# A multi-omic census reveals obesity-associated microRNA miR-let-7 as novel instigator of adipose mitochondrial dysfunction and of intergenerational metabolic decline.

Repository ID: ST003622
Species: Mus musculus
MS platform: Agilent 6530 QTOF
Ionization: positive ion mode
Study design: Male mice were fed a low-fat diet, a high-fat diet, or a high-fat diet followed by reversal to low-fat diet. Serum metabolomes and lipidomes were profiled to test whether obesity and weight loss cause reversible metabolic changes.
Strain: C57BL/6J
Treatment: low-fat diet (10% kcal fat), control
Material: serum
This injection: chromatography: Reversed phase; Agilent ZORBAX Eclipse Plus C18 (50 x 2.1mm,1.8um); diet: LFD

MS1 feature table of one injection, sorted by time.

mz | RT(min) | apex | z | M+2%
952.438 | 4.83 | 3.3e3 | 2 | -
849.359 | 4.83 | 3.1e3 | 1 | -
281.175 | 4.83 | 2.4e3 | - | -
960.420 | 4.83 | 2.2e3 | 2 | -
624.313 | 4.83 | 1.2e3 | - | -
1013.805 | 4.83 | 8.3e2 | - | -
419.319 | 4.83 | 7.2e2 | - | -
220.135 | 4.83 | 4.3e3 | - | -
629.967 | 4.83 | 2.6e3 | 3 | -
640.613 | 4.83 | 2.2e3 | 3 | -
226.145 | 4.83 | 1.6e3 | - | -
203.110 | 4.83 | 1.0e3 | - | -
675.868 | 4.83 | 8.3e2 | 3 | -
475.247 | 4.83 | 7.4e2 | - | -
140.069 | 4.83 | 7.0e2 | - | -
955.444 | 4.84 | 3.6e3 | 2 | -
897.947 | 4.84 | 1.7e3 | 1 | -
266.137 | 4.84 | 1.2e3 | - | -
477.148 | 4.84 | 9.1e2 | - | -
966.435 | 4.84 | 8.1e2 | 2 | -
702.037 | 4.84 | 8.0e2 | - | -
130.010 | 4.84 | 7.3e2 | - | -
81.070 | 4.84 | 7.0e2 | - | -
76.040 | 4.85 | 2.0e3 | - | -
137.133 | 4.85 | 1.9e3 | - | -
439.172 | 4.85 | 1.4e3 | - | -
504.196 | 4.85 | 8.6e2 | - | -
461.151 | 4.85 | 2.3e3 | - | -
483.137 | 4.85 | 2.0e3 | - | -
982.993 | 4.85 | 1.8e3 | - | -
260.150 | 4.85 | 7.2e2 | - | -
655.999 | 4.86 | 1.4e3 | - | -
911.971 | 4.86 | 8.4e2 | - | -
120.079 | 4.86 | 7.8e2 | - | -
481.241 | 4.87 | 1.3e3 | - | -
983.493 | 4.87 | 4.2e3 | - | -
245.139 | 4.87 | 2.8e3 | - | -
983.331 | 4.87 | 2.5e3 | - | -
983.194 | 4.87 | 1.7e3 | - | -
354.155 | 4.88 | 3.2e3 | - | -
116.071 | 4.88 | 2.7e3 | - | -
1039.694 | 4.88 | 2.4e3 | - | -
355.154 | 4.88 | 8.3e2 | - | -
230.139 | 4.89 | 2.0e3 | - | -
273.168 | 4.89 | 8.8e2 | - | -
224.125 | 4.89 | 8.6e2 | - | -
76.040 | 4.90 | 3.3e3 | - | -
304.191 | 4.90 | 3.2e3 | - | -
981.190 | 4.90 | 2.9e3 | - | -
980.903 | 4.90 | 2.3e3 | - | -
389.075 | 4.94 | 2.0e3 | - | -
247.107 | 4.94 | 1.6e3 | - | -
792.343 | 4.94 | 7.1e2 | - | -
1018.339 | 4.95 | 8.6e2 | - | -
137.131 | 4.95 | 1.1e3 | - | -
1018.209 | 4.96 | 7.1e2 | - | -
1021.506 | 4.96 | 8.6e2 | - | -
1021.370 | 4.97 | 1.1e3 | - | -
240.160 | 4.98 | 2.0e3 | - | -
1021.091 | 4.98 | 7.4e2 | - | -
461.158 | 4.98 | 1.3e3 | - | -
206.081 | 4.98 | 8.9e2 | - | -
893.959 | 4.98 | 8.8e2 | - | -
326.161 | 4.99 | 1.3e3 | - | -
304.177 | 4.99 | 2.1e3 | - | -
218.140 | 4.99 | 1.8e3 | - | -
127.111 | 5.00 | 1.2e3 | - | -
483.199 | 5.00 | 7.4e2 | - | -
849.225 | 5.01 | 4.3e3 | - | -
843.205 | 5.01 | 3.7e3 | 1 | -
449.067 | 5.01 | 2.0e3 | - | -
165.092 | 5.01 | 1.2e3 | - | -
143.035 | 5.01 | 9.7e2 | - | -
217.052 | 5.01 | 7.8e2 | - | -
827.233 | 5.02 | 2.4e3 | - | -
124.999 | 5.02 | 2.2e3 | - | -
77.039 | 5.02 | 1.4e3 | - | -
122.056 | 5.02 | 1.2e3 | - | -
337.161 | 5.02 | 1.2e3 | - | -
209.119 | 5.02 | 9.2e2 | - | -
851.228 | 5.02 | 8.9e2 | - | -
865.191 | 5.02 | 7.6e2 | - | -
337.165 | 5.03 | 1.2e3 | - | -
352.127 | 5.03 | 7.2e2 | - | -
845.384 | 5.03 | 4.1e3 | 1 | 20
867.366 | 5.04 | 7.0e2 | - | -
122.055 | 5.05 | 1.6e3 | - | -
505.184 | 5.05 | 1.7e3 | - | -
673.228 | 5.05 | 9.7e2 | - | -
549.208 | 5.06 | 1.4e3 | - | -
171.102 | 5.07 | 9.2e2 | - | -
118.086 | 5.07 | 6.9e2 | - | -
381.187 | 5.08 | 9.9e2 | - | -
239.066 | 5.09 | 1.0e3 | - | -
899.311 | 5.09 | 8.7e2 | - | -
169.025 | 5.09 | 7.7e2 | - | -
125.000 | 5.09 | 3.0e3 | - | -
931.255 | 5.09 | 2.4e3 | 1 | -
915.283 | 5.09 | 1.8e3 | 1 | -
247.054 | 5.10 | 1.4e3 | - | -
77.040 | 5.10 | 1.3e3 | - | -
290.142 | 5.10 | 1.0e3 | - | -
494.098 | 5.10 | 7.1e2 | - | -
330.131 | 5.10 | 3.8e3 | - | -
165.092 | 5.10 | 1.0e3 | - | -
943.286 | 5.10 | 1.0e3 | 1 | -
247.050 | 5.10 | 9.1e2 | - | -
499.112 | 5.11 | 1.6e3 | 1 | -
137.132 | 5.11 | 1.6e3 | - | -
141.957 | 5.11 | 9.2e2 | - | -
114.066 | 5.11 | 8.5e2 | - | -
965.328 | 5.15 | 1.5e3 | 1 | -
1019.303 | 5.15 | 1.3e3 | - | -
537.121 | 5.15 | 3.4e3 | 1 | 10
1025.329 | 5.15 | 2.4e3 | 1 | 33
124.999 | 5.15 | 2.2e3 | - | -
269.066 | 5.15 | 1.7e3 | - | -
506.435 | 5.15 | 1.5e3 | - | -
425.219 | 5.15 | 7.0e2 | - | -
537.117 | 5.16 | 3.9e3 | 1 | 9
500.226 | 5.16 | 2.6e3 | 1 | -
261.080 | 5.16 | 1.0e3 | - | -
169.025 | 5.16 | 8.7e2 | - | -
1031.336 | 5.16 | 1.4e3 | 1 | -
543.135 | 5.17 | 2.9e3 | - | -
310.197 | 5.17 | 7.4e2 | - | -
185.114 | 5.18 | 2.3e3 | - | -
417.126 | 5.18 | 1.7e3 | - | -
497.176 | 5.18 | 7.2e2 | - | -
107.071 | 5.19 | 1.0e3 | - | -
581.146 | 5.20 | 2.9e3 | - | -
536.763 | 5.20 | 2.7e3 | 2 | -
288.218 | 5.20 | 2.4e3 | - | -
569.192 | 5.20 | 7.9e2 | - | -
98.985 | 5.20 | 7.2e2 | - | -
587.162 | 5.21 | 3.7e3 | - | -
188.127 | 5.24 | 2.6e3 | - | -
625.171 | 5.24 | 2.5e3 | 1 | -
248.169 | 5.25 | 1.1e3 | - | -
313.093 | 5.25 | 9.3e2 | - | -
143.033 | 5.26 | 1.1e3 | - | -
351.116 | 5.26 | 9.4e2 | - | -
633.188 | 5.26 | 9.2e2 | - | -
675.213 | 5.27 | 3.3e3 | 1 | -
661.246 | 5.27 | 1.7e3 | - | -
461.153 | 5.27 | 1.3e3 | - | -
89.058 | 5.27 | 1.1e3 | - | -
176.070 | 5.27 | 9.0e2 | - | -
669.197 | 5.28 | 1.8e3 | - | -
245.116 | 5.28 | 1.4e3 | - | -
151.096 | 5.28 | 2.4e3 | - | -
133.085 | 5.28 | 1.2e3 | - | -
719.245 | 5.31 | 1.3e3 | - | -
314.233 | 5.31 | 9.7e2 | - | -
122.054 | 5.31 | 2.0e3 | - | -
232.098 | 5.31 | 1.0e3 | - | -
713.224 | 5.32 | 7.6e2 | - | -
221.081 | 5.32 | 7.5e2 | - | -
185.119 | 5.32 | 1.2e3 | - | -
589.287 | 5.32 | 8.6e2 | - | -
157.122 | 5.33 | 1.7e3 | - | -
528.224 | 5.33 | 1.0e3 | - | -
461.162 | 5.33 | 9.9e2 | - | -
298.072 | 5.33 | 8.1e2 | - | -
417.131 | 5.33 | 7.0e2 | - | -
741.287 | 5.34 | 2.8e3 | 1 | 18
363.161 | 5.34 | 9.4e2 | - | -
273.170 | 5.35 | 8.3e2 | - | -
785.311 | 5.36 | 9.1e2 | - | -
382.699 | 5.36 | 2.7e3 | 1 | -
246.241 | 5.36 | 2.0e3 | - | -
385.174 | 5.36 | 1.8e3 | - | -
89.059 | 5.36 | 1.6e3 | - | -
165.091 | 5.36 | 1.5e3 | - | -
383.193 | 5.36 | 9.8e2 | 2 | -
185.114 | 5.36 | 9.2e2 | - | -
95.049 | 5.36 | 8.6e2 | - | -
205.083 | 5.37 | 4.3e3 | - | -
808.406 | 5.38 | 2.8e3 | 1 | -
813.365 | 5.38 | 2.0e3 | 1 | -
182.983 | 5.38 | 1.1e3 | - | -
404.711 | 5.38 | 3.4e3 | 2 | -
808.413 | 5.38 | 2.2e3 | 1 | -
200.129 | 5.39 | 4.1e3 | 1 | -
116.071 | 5.39 | 1.4e3 | - | -
426.723 | 5.39 | 1.5e3 | 2 | -
346.123 | 5.39 | 1.3e3 | - | -
125.985 | 5.39 | 1.3e3 | - | -
251.094 | 5.39 | 1.1e3 | - | -
418.188 | 5.39 | 7.1e2 | - | -
262.239 | 5.40 | 9.6e2 | - | -
252.157 | 5.41 | 2.8e3 | - | -
230.175 | 5.41 | 2.6e3 | - | -
528.232 | 5.41 | 7.7e2 | - | -
212.165 | 5.41 | 1.4e3 | - | -
140.067 | 5.41 | 7.7e2 | - | -
151.111 | 5.42 | 7.6e2 | - | -
223.168 | 5.43 | 2.5e3 | - | -
77.039 | 5.43 | 4.1e3 | - | -
89.060 | 5.43 | 2.5e3 | - | -
